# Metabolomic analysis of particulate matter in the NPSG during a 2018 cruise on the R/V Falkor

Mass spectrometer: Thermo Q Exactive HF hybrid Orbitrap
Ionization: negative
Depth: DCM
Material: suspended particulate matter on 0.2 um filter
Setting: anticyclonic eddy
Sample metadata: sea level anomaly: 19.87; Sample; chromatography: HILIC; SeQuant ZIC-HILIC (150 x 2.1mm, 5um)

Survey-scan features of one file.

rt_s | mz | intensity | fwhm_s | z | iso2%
1137 | 92.032 | 9.4e4 | 6 | - | -
1138 | 60.974 | 1.7e5 | 36 | - | -
1139 | 108.039 | 1.4e5 | 25 | - | -
1139 | 196.063 | 1.2e5 | 10 | - | -
1141 | 61.027 | 3.2e5 | 23 | - | -
1143 | 61.009 | 1.7e5 | 61 | - | -
1143 | 128.034 | 1.3e5 | 31 | - | -
1143 | 164.082 | 8.7e4 | 6 | - | -
1144 | 129.018 | 8.6e4 | 7 | - | -
1145 | 214.070 | 5.8e5 | 285 | - | -
1145 | 227.329 | 2.0e5 | 72 | - | -
1145 | 166.054 | 7.4e4 | 9 | - | -
1146 | 67.029 | 1.9e5 | 17 | - | -
1146 | 147.030 | 9.8e4 | 9 | - | -
1147 | 143.070 | 1.0e5 | 13 | - | -
1148 | 84.008 | 1.7e5 | 19 | - | -
1148 | 87.019 | 1.3e5 | 35 | - | -
1148 | 256.947 | 1.3e5 | 12 | - | -
1148 | 259.119 | 1.2e5 | 36 | - | -
1149 | 227.325 | 1.9e5 | 5 | - | -
1149 | 85.028 | 1.2e5 | 28 | - | -
1149 | 95.979 | 9.1e4 | 6 | - | -
1149 | 125.899 | 7.4e4 | 6 | - | -
1150 | 249.970 | 1.0e5 | 16 | - | -
1152 | 198.956 | 1.0e5 | 12 | - | -
1152 | 312.902 | 1.0e5 | 6 | - | -
1154 | 219.088 | 8.7e4 | 19 | - | -
1155 | 238.949 | 2.7e5 | 42 | - | -
1156 | 184.937 | 1.7e5 | 27 | - | -
1157 | 60.870 | 5.7e5 | 24 | - | -
1157 | 248.922 | 1.4e5 | 30 | - | -
1157 | 188.954 | 1.0e5 | 14 | - | -
1158 | 109.941 | 2.1e5 | 18 | - | -
1158 | 236.915 | 8.8e4 | 7 | - | -
1159 | 94.004 | 1.6e5 | 19 | - | -
1160 | 61.027 | 2.6e5 | 15 | - | -
1160 | 214.933 | 8.6e4 | 7 | - | -
1160 | 141.965 | 7.9e4 | 11 | - | -
1160 | 200.912 | 7.7e4 | 11 | - | -
1161 | 137.940 | 3.3e5 | 31 | - | -
1161 | 135.055 | 1.8e5 | 50 | - | -
1161 | 100.039 | 1.2e5 | 15 | - | -
1161 | 215.093 | 1.0e5 | 32 | - | -
1162 | 178.062 | 1.5e5 | 16 | - | -
1162 | 89.023 | 1.4e5 | 30 | - | -
1162 | 268.919 | 1.3e5 | 11 | - | -
1162 | 117.018 | 1.0e5 | 19 | - | -
1163 | 184.062 | 1.5e5 | 16 | - | -
1163 | 304.921 | 1.4e5 | 25 | - | -
1163 | 119.060 | 1.0e5 | 10 | - | -
1163 | 210.078 | 9.4e4 | 10 | - | -
1164 | 121.051 | 5.5e5 | 13 | - | -
1164 | 60.974 | 1.4e5 | 16 | - | -
1164 | 151.062 | 8.8e4 | 11 | - | -
1165 | 134.071 | 1.9e5 | 13 | - | -
1165 | 61.010 | 1.5e5 | 35 | - | -
1165 | 164.082 | 1.2e5 | 11 | - | -
1165 | 87.019 | 9.9e4 | 8 | - | -
1165 | 147.030 | 8.5e4 | 6 | - | -
1166 | 60.974 | 1.7e5 | 49 | - | -
1166 | 143.070 | 8.2e4 | 21 | - | -
1167 | 60.967 | 5.9e5 | 6 | - | -
1167 | 61.010 | 1.7e5 | 44 | - | -
1167 | 277.130 | 1.4e5 | 83 | - | -
1167 | 213.073 | 1.1e5 | 19 | - | -
1167 | 225.089 | 9.5e4 | 15 | - | -
1168 | 227.325 | 1.6e5 | 27 | - | -
1168 | 60.979 | 1.2e5 | 32 | - | -
1168 | 158.046 | 6.9e4 | 7 | - | -
1169 | 60.957 | 3.1e5 | 19 | - | -
1169 | 129.091 | 1.1e5 | 18 | - | -
1169 | 249.970 | 1.1e5 | 7 | - | -
1170 | 171.067 | 5.0e5 | 14 | - | -
1170 | 216.089 | 2.0e5 | 10 | - | -
1170 | 60.974 | 1.8e5 | 27 | - | -
1170 | 188.057 | 1.3e5 | 7 | - | -
1170 | 183.067 | 1.2e5 | 8 | - | -
1170 | 104.024 | 1.1e5 | 8 | - | -
1170 | 142.962 | 1.1e5 | 21 | - | -
1170 | 169.051 | 6.9e4 | 7 | - | -
1171 | 117.018 | 9.2e4 | 7 | - | -
1172 | 289.897 | 1.1e5 | 7 | - | -
1172 | 203.093 | 9.2e4 | 19 | - | -
1173 | 185.082 | 1.6e5 | 22 | - | -
1173 | 160.062 | 1.3e5 | 6 | - | -
1173 | 179.057 | 9.8e4 | 12 | - | -
1173 | 108.039 | 8.5e4 | 12 | - | -
1173 | 210.078 | 8.3e4 | 10 | - | -
1174 | 228.089 | 1.3e5 | 24 | - | -
1174 | 188.954 | 1.0e5 | 9 | - | -
1174 | 268.919 | 1.0e5 | 12 | - | -
1174 | 135.066 | 7.6e4 | 6 | - | -
1175 | 165.077 | 1.5e5 | 24 | - | -
1176 | 161.082 | 1.0e5 | 24 | - | -
1176 | 67.029 | 1.0e5 | 6 | - | -
1176 | 129.018 | 9.5e4 | 17 | - | -
1177 | 61.027 | 3.0e5 | 23 | - | -
1178 | 60.869 | 4.3e5 | 7 | - | -
1178 | 259.920 | 1.2e5 | 31 | - | -
1179 | 127.039 | 1.3e5 | 100 | - | -
